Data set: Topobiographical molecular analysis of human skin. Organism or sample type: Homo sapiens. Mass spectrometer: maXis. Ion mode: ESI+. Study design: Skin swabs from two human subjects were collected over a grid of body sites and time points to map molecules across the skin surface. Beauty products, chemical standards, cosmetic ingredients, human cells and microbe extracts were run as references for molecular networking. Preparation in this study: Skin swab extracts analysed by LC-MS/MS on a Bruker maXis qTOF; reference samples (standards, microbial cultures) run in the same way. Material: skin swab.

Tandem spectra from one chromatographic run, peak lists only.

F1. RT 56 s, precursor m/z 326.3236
mass | int
310.187 | 60
304.296 | 54
303.291 | 51
287.293 | 57
286.285 | 175
285.278 | 999
268.261 | 54
267.267 | 205
163.149 | 97
162.099 | 63
156.937 | 63
151.145 | 106
125.094 | 66
123.114 | 60
111.081 | 66
109.101 | 57
103.073 | 72
95.088 | 87

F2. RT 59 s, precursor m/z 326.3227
mass | int
304.288 | 91
303.288 | 223
286.281 | 193
285.278 | 999
268.274 | 51
267.266 | 150
266.259 | 39
249.259 | 37
221.113 | 42
202.190 | 41
173.159 | 47
167.145 | 37
153.159 | 39
137.135 | 47
125.096 | 52
111.118 | 41
109.099 | 64
97.103 | 78

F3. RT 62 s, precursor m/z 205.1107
mass | int
189.073 | 119
188.071 | 999
159.090 | 52
147.063 | 33
146.060 | 246
144.080 | 44
143.072 | 30
142.066 | 35
118.064 | 46
115.053 | 59

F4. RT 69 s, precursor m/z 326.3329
mass | int
304.292 | 135
303.288 | 161
286.281 | 343
285.278 | 999
284.297 | 75
267.267 | 176
249.259 | 92
243.029 | 66
213.189 | 63
205.093 | 63
201.186 | 127
191.177 | 72
141.168 | 78
137.131 | 66
125.134 | 63
117.092 | 72
115.077 | 109
97.105 | 83

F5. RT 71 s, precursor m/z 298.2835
mass | int
275.257 | 261
265.138 | 72
258.251 | 119
257.248 | 999
251.063 | 72
239.238 | 163
231.065 | 69
228.915 | 69
222.232 | 72
219.206 | 83
198.025 | 83
170.166 | 72
159.044 | 69
149.058 | 80
137.139 | 90
109.099 | 72
105.033 | 69
97.103 | 83

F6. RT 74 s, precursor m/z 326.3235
mass | int
303.289 | 168
286.278 | 204
285.277 | 999
269.295 | 72
268.265 | 78
267.267 | 171
251.271 | 57
249.250 | 132
237.167 | 72
201.185 | 93
169.195 | 57
139.110 | 75
127.110 | 72
111.110 | 57
110.107 | 54
103.073 | 57
97.099 | 60
95.084 | 57

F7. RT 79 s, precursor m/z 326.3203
mass | int
304.299 | 91
303.290 | 219
303.078 | 73
286.287 | 166
285.278 | 999
278.020 | 67
268.267 | 117
267.292 | 73
267.264 | 242
249.253 | 96
247.238 | 70
201.185 | 105
149.063 | 67
138.130 | 76
123.116 | 137
113.129 | 73
109.101 | 91
91.054 | 70

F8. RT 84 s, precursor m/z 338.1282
mass | int
303.117 | 951
253.115 | 999
195.010 | 951
183.102 | 666
163.076 | 951
143.107 | 904
93.044 | 904

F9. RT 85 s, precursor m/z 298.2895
mass | int
276.260 | 95
275.257 | 131
265.148 | 69
258.252 | 567
257.245 | 999
239.232 | 164
187.175 | 72
183.914 | 69
181.158 | 78
177.164 | 66
173.156 | 66
169.197 | 75
155.189 | 78
153.095 | 75
141.113 | 66
138.135 | 69
111.118 | 125
91.054 | 81

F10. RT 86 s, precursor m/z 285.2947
mass | int
283.269 | 543
283.155 | 456
268.265 | 478
266.256 | 478
265.254 | 999
243.228 | 456
228.061 | 456
225.857 | 478
222.055 | 587
187.176 | 456
177.165 | 500
173.150 | 804
163.147 | 695
139.148 | 456
125.094 | 500
121.100 | 456
109.101 | 826
97.103 | 500

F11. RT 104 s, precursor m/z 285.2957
mass | int
268.278 | 409
229.211 | 454
215.202 | 500
205.175 | 394
187.167 | 999
181.166 | 394
173.154 | 968
171.132 | 424
165.161 | 378
163.149 | 409
159.136 | 530
145.126 | 545
137.134 | 454
123.112 | 363
115.073 | 409
111.118 | 545
103.077 | 454
101.058 | 348

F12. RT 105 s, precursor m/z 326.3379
mass | int
308.058 | 60
303.284 | 253
301.074 | 69
286.281 | 196
286.208 | 63
285.278 | 999
267.264 | 45
255.089 | 72
249.252 | 57
229.206 | 54
226.919 | 72
220.989 | 63
183.208 | 66
172.145 | 57
153.132 | 66
127.148 | 72
123.116 | 72
103.079 | 69
